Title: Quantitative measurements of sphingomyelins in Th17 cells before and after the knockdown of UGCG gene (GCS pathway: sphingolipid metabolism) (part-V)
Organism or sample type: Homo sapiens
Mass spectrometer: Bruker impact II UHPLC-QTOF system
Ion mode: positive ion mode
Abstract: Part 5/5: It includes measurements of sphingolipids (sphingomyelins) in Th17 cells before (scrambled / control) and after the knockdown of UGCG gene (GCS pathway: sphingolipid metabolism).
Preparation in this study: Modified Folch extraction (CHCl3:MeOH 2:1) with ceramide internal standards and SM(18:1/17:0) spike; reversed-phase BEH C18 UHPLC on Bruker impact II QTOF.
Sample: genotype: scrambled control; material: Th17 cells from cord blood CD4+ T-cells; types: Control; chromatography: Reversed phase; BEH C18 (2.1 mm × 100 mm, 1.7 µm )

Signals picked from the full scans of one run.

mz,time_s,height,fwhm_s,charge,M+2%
929.513,351,1.3e3,5,-,-
703.821,351,1.2e3,3,2,-
788.595,351,1.2e3,9,-,-
703.242,351,1.2e3,4,-,-
778.473,351,1.1e3,4,-,-
704.380,351,1.0e3,4,-,-
863.389,351,1.0e3,4,-,-
814.531,351,8.6e2,6,-,-
705.437,351,8.6e2,5,-,-
685.560,351,8.5e2,3,-,-
374.271,351,8.2e2,3,-,-
762.500,352,5.9e3,4,1,23
849.506,352,2.8e3,8,-,-
811.494,352,1.8e3,5,-,-
827.593,352,1.4e3,9,2,-
703.289,352,1.3e3,3,-,-
802.442,352,1.3e3,5,-,-
746.025,352,1.1e3,2,-,-
783.510,352,1.1e3,4,-,-
881.436,352,1.0e3,6,-,-
704.207,352,9.3e2,3,-,-
699.162,352,8.7e2,4,-,-
760.215,352,8.4e2,15,-,-
638.267,352,5.4e3,4,1,41
916.520,352,5.3e3,10,1,-
740.043,352,4.4e3,5,1,-
774.538,352,3.0e3,5,1,-
768.042,352,2.5e3,9,-,-
732.367,352,1.8e3,4,-,-
918.384,352,1.2e3,10,-,-
781.050,352,1.1e3,4,-,-
703.898,352,9.8e2,4,-,-
893.475,352,7.8e2,3,-,-
729.585,353,5.5e3,6,1,-
909.540,353,5.3e3,5,1,-
824.531,353,4.6e3,13,1,-
590.595,353,3.1e3,4,1,-
580.574,353,2.3e3,5,1,-
875.552,353,1.3e3,10,-,-
904.448,353,1.2e3,7,1,-
